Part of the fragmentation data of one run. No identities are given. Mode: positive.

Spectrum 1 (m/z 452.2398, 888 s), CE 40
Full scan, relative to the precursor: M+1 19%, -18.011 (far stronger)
[59.031,146]
[61.011,137]
[62.990,110]
[75.026,97]
[77.042,765]
[79.021,383]
[91.058,258]
[93.037,502]
[125.163,90]
[129.154,99]
[166.056,98]
[452.238,1000]

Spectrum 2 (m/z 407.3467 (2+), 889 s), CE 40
[57.070,80]
[62.008,55]
[69.070,69]
[81.070,88]
[82.065,108]
[86.096,451]
[93.036,75]
[125.000,223]
[184.073,1000]
[189.005,78]
[213.533,55]
[264.269,408]
[739.340,62]
[750.200,58]

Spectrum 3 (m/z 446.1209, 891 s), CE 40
[54.011,66]
[73.047,106]
[86.096,108]
[91.058,1000]
[92.057,84]
[92.083,120]
[130.910,67]
[165.090,82]
[167.055,153]
[359.029,139]
[361.024,94]

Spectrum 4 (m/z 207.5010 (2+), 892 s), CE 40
[57.912,51]
[68.943,107]
[83.060,73]
[84.960,1000]
[102.970,193]
[115.964,242]
[133.657,63]
[133.974,100]
[155.975,128]
[193.366,57]

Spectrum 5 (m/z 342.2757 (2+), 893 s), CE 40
[50.739,77]
[82.065,104]
[86.097,323]
[105.034,107]
[125.000,333]
[158.701,67]
[184.073,1000]
[210.731,69]
[262.253,398]
[264.269,134]
[352.594,69]
[445.587,69]
[469.520,74]
[494.623,69]

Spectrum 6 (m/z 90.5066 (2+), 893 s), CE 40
[52.800,932]
[65.007,876]
[67.965,1000]
[112.580,875]

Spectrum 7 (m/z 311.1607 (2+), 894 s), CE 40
[50.050,555]
[57.071,845]
[59.367,619]
[61.091,471]
[83.730,485]
[172.834,575]
[214.381,555]
[293.210,1000]
[450.105,631]
[601.024,518]

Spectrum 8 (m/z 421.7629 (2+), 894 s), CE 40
[71.073,185]
[86.097,1000]
[89.060,68]
[125.000,283]
[131.000,74]
[140.985,93]
[163.015,202]
[184.073,355]
[189.006,261]
[337.167,104]
[506.362,450]
[507.362,116]
[566.938,64]
[811.656,64]

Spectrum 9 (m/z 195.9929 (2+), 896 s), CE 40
[51.940,315]
[68.943,449]
[84.937,151]
[85.946,172]
[95.049,219]
[102.948,473]
[113.964,139]
[125.964,542]
[126.972,176]
[143.975,414]
[149.962,352]
[153.959,353]
[155.974,1000]
[178.990,182]

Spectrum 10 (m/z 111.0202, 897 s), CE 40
[87.004,268]
[88.004,541]
[89.002,81]
[97.010,1000]
[98.007,132]

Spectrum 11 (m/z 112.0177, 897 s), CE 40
[88.005,712]
[89.002,213]
[97.010,1000]
[98.007,896]

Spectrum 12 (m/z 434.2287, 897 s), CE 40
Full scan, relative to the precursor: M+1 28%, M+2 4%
[59.031,224]
[61.011,244]
[62.990,58]
[73.047,104]
[75.026,242]
[77.042,1000]
[79.021,298]
[86.096,71]
[91.057,590]
[93.037,628]
[95.016,94]
[100.058,85]
[105.073,107]
[411.212,210]

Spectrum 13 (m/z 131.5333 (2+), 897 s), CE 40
[88.004,638]
[89.002,161]
[97.010,1000]
[97.511,58]
[98.007,262]
[99.512,236]
[100.510,51]
[106.015,156]
[108.517,118]
[115.964,208]
[116.972,88]
[117.959,49]
[133.975,150]
[138.980,45]

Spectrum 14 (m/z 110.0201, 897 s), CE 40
[72.937,53]
[74.998,259]
[84.003,112]
[87.004,1000]
[88.004,496]
[96.009,118]
[97.009,568]

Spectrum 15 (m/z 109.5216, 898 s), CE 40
[65.992,39]
[71.940,71]
[72.937,56]
[74.998,191]
[77.999,23]
[84.003,140]
[86.007,59]
[87.004,1000]
[96.009,220]
[98.014,72]

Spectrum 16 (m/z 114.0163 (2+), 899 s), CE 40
[54.034,112]
[69.070,105]
[71.029,507]
[74.060,367]
[80.034,147]
[83.060,666]
[90.001,704]
[91.001,712]
[99.006,1000]
[100.006,598]
[119.957,367]
[121.957,111]
[121.966,182]
[137.968,128]

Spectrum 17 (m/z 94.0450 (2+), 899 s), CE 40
[54.034,790]
[68.049,235]
[71.029,1000]
[80.035,619]
[82.537,165]
[96.044,166]
[162.787,137]
[166.507,136]

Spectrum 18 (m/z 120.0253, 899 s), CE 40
[60.045,1000]
[66.891,194]
[100.025,154]

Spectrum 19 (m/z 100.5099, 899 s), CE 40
[59.061,203]
[60.045,1000]

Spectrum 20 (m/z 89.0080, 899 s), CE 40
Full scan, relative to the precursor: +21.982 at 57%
[60.045,206]
[70.065,1000]
[72.045,397]
[72.081,221]

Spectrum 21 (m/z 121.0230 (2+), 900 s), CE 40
[60.803,927]
[77.537,997]
[135.508,944]
[143.397,968]
[156.036,1000]
[178.290,982]
[228.045,969]

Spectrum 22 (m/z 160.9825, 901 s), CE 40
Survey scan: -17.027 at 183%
[120.055,1000]
[146.084,544]

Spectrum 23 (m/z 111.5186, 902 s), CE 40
[88.004,556]
[89.002,269]
[90.092,51]
[97.010,1000]
[98.007,462]
[106.015,235]
[107.013,65]

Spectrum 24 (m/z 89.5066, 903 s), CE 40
[55.884,985]
[59.523,1000]
[61.962,945]
[66.207,953]
[79.753,980]

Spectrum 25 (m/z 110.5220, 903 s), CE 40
[72.937,49]
[75.110,28]
[81.959,33]
[87.004,379]
[88.004,625]
[92.076,135]
[96.009,69]
[96.872,31]
[97.010,1000]
[106.015,169]

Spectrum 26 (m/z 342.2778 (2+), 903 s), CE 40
[57.070,94]
[60.081,94]
[82.065,106]
[86.096,501]
[107.263,95]
[125.000,380]
[149.157,101]
[166.972,103]
[184.073,1000]
[262.252,437]
[264.268,141]
[347.141,109]
[444.310,92]
[472.359,94]

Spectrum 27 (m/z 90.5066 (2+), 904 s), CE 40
[62.828,845]
[67.326,979]
[92.967,859]
[116.820,968]
[127.957,986]
[139.405,1000]
[156.088,936]

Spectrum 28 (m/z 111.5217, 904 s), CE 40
[88.004,664]
[89.002,96]
[97.009,1000]
[98.007,420]
[106.015,85]

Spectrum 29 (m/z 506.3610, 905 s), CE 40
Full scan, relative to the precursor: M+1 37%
[54.927,64]
[59.053,66]
[71.073,85]
[86.096,1000]
[125.000,81]
[133.070,80]
[190.165,75]
[276.133,80]
[506.366,505]

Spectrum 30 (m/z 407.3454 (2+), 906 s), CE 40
[57.070,145]
[71.073,81]
[79.054,71]
[86.097,813]
[93.037,108]
[125.000,340]
[133.841,63]
[184.073,1000]
[189.006,63]
[264.269,344]
[271.903,60]
[378.499,64]
[478.326,102]
[772.482,74]

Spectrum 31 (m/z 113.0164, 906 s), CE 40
[83.060,116]
[89.002,758]
[98.007,1000]
[99.006,438]
[109.847,119]

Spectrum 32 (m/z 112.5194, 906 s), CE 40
[50.940,51]
[50.950,63]
[89.002,533]
[90.001,104]
[98.007,1000]
[99.006,61]
[107.012,120]

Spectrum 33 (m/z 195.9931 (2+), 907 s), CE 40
[67.935,129]
[68.943,387]
[72.937,189]
[84.938,156]
[102.949,515]
[103.956,153]
[125.964,417]
[126.972,152]
[143.975,533]
[144.983,169]
[149.962,177]
[153.959,164]
[155.974,1000]
[178.991,415]

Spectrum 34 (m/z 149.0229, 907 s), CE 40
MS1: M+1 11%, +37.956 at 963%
[57.042,100]
[65.039,257]
[67.029,135]
[67.935,219]
[86.096,121]
[107.061,142]
[108.055,135]
[111.044,118]
[121.029,353]
[121.038,116]
[149.023,1000]

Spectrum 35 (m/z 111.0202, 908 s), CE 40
[87.004,328]
[88.004,908]
[89.002,137]
[91.903,57]
[97.010,1000]
[98.007,353]
[106.015,89]

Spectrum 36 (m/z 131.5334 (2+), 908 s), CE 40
[88.004,601]
[89.002,153]
[97.009,1000]
[97.512,43]
[98.007,249]
[99.512,241]
[100.510,59]
[106.015,155]
[108.517,118]
[109.515,41]
[115.964,242]
[116.972,90]
[117.959,48]
[133.974,147]

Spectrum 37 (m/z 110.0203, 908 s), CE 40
[74.998,336]
[75.028,59]
[87.004,1000]
[88.004,490]
[96.009,152]
[97.010,672]

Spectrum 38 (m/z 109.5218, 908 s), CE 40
[69.045,49]
[71.940,86]
[72.937,45]
[74.998,237]
[77.999,25]
[84.003,137]
[86.006,41]
[87.004,1000]
[90.948,45]
[96.009,260]
[98.013,86]

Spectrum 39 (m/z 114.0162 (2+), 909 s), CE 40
[71.029,616]
[73.076,161]
[74.060,526]
[80.035,127]
[83.061,633]
[90.001,647]
[91.001,588]
[99.006,1000]
[100.006,574]
[108.012,199]
[119.957,256]
[121.958,158]
[121.966,240]
[139.968,138]

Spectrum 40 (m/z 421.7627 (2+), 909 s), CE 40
[71.073,224]
[71.086,78]
[85.101,77]
[86.096,1000]
[125.000,278]
[131.000,134]
[140.984,89]
[163.015,371]
[184.073,361]
[189.005,394]
[203.021,78]
[337.167,231]
[506.360,820]
[507.363,134]

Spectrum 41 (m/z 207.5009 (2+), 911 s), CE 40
[61.146,95]
[68.943,198]
[75.756,91]
[84.960,1000]
[87.191,85]
[95.716,89]
[102.970,117]
[115.964,381]
[116.972,110]
[126.120,94]
[133.650,94]
[143.997,128]
[155.975,126]
[173.287,90]

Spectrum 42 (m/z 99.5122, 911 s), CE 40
[56.050,542]
[57.045,514]
[58.029,265]
[58.065,491]
[72.044,1000]
[82.029,318]
[82.065,388]
[83.013,322]
[83.086,361]
[92.084,358]

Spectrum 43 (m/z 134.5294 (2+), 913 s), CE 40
[90.001,614]
[91.001,361]
[99.006,1000]
[99.508,89]
[100.006,559]
[101.509,238]
[102.508,145]
[108.011,147]
[109.011,75]
[110.514,114]
[119.957,193]
[121.957,90]
[137.967,155]
[139.967,91]

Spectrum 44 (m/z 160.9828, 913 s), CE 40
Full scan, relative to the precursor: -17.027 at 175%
[119.060,751]
[120.055,1000]
[132.122,752]

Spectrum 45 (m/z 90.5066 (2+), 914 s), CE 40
[59.736,1000]
[61.797,759]
[78.164,824]
[82.454,854]

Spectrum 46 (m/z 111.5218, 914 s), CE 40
[57.935,63]
[88.004,955]
[89.002,240]
[97.010,1000]
[98.007,454]
[102.132,59]
[106.015,137]

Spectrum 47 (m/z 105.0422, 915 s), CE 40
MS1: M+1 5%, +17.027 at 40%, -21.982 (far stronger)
[58.065,142]
[64.016,911]
[92.083,120]
[96.044,72]
[105.045,1000]

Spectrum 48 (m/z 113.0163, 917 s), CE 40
[60.970,140]
[81.074,122]
[89.002,264]
[90.001,310]
[98.007,1000]
[99.006,247]

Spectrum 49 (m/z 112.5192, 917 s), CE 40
[83.061,96]
[89.002,616]
[90.001,71]
[98.007,1000]
[107.013,294]

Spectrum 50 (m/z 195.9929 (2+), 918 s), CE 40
[51.940,144]
[67.935,377]
[68.943,462]
[95.049,171]
[102.948,786]
[125.964,775]
[126.972,151]
[143.975,371]
[144.983,173]
[149.961,516]
[155.974,1000]
[167.971,129]
[172.978,132]
[178.991,213]

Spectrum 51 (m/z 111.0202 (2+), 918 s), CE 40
[87.004,96]
[88.004,930]
[88.503,59]
[89.002,133]
[97.010,1000]
[98.007,283]
[106.015,61]
[108.517,61]
[115.964,420]
[116.279,56]
[116.972,84]
[117.960,56]
[133.974,240]
[184.486,56]

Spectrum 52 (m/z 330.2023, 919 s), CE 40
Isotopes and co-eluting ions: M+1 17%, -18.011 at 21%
[50.997,394]
[70.065,375]
[83.061,761]
[92.075,392]
[97.114,429]
[124.087,1000]
[127.047,377]
[138.966,452]
[148.087,770]
[165.113,522]
[251.869,408]
[316.845,426]

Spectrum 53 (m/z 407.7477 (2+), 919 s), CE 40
[57.070,257]
[60.081,92]
[69.070,81]
[71.073,137]
[81.070,113]
[82.065,117]
[86.097,748]
[93.037,117]
[125.000,419]
[149.024,257]
[163.017,87]
[184.073,1000]
[264.269,497]
[478.327,112]

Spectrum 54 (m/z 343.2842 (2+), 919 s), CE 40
[55.450,88]
[63.828,92]
[82.867,89]
[86.097,492]
[96.081,117]
[108.501,100]
[124.156,94]
[125.000,158]
[184.073,1000]
[264.268,396]
[307.143,112]

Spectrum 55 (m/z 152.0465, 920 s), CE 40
[78.999,51]
[88.004,806]
[89.002,210]
[97.010,1000]
[98.007,248]
[100.014,48]
[106.015,87]
[111.020,120]
[112.018,40]
[115.964,246]
[116.972,92]
[117.959,55]
[133.974,171]
[138.980,51]

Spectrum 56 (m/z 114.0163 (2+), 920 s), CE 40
[71.029,539]
[74.060,258]
[80.034,577]
[83.061,451]
[90.001,979]
[91.000,777]
[99.006,1000]
[100.006,644]
[102.508,129]
[110.514,133]
[119.957,141]
[121.958,147]
[121.967,224]
[174.281,136]

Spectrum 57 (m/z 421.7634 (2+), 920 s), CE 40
[67.054,93]
[71.073,203]
[86.096,1000]
[125.000,347]
[131.000,78]
[143.000,104]
[163.015,182]
[174.990,120]
[184.073,287]
[189.005,202]
[225.043,66]
[337.165,81]
[506.360,549]
[507.365,207]

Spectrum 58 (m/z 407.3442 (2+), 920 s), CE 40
[57.070,116]
[60.081,61]
[62.735,51]
[69.070,71]
[71.073,79]
[82.065,95]
[86.096,649]
[93.037,63]
[109.947,51]
[124.999,391]
[149.023,250]
[184.073,1000]
[264.268,297]
[478.331,94]

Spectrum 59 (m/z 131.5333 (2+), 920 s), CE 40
[88.004,605]
[89.002,165]
[97.010,1000]
[98.007,291]
[99.512,232]
[100.510,77]
[106.015,143]
[107.012,48]
[108.517,128]
[115.964,219]
[116.972,95]
[117.959,64]
[133.974,141]
[138.980,46]

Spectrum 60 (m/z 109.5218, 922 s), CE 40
[65.992,27]
[69.045,104]
[71.940,86]
[72.937,36]
[74.998,369]
[77.999,74]
[84.003,175]
[86.007,73]
[87.004,1000]
[90.948,22]
[96.009,306]
[98.013,132]

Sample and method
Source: Canis lupus familiaris
Mass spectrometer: Thermo Q Exactive Orbitrap
This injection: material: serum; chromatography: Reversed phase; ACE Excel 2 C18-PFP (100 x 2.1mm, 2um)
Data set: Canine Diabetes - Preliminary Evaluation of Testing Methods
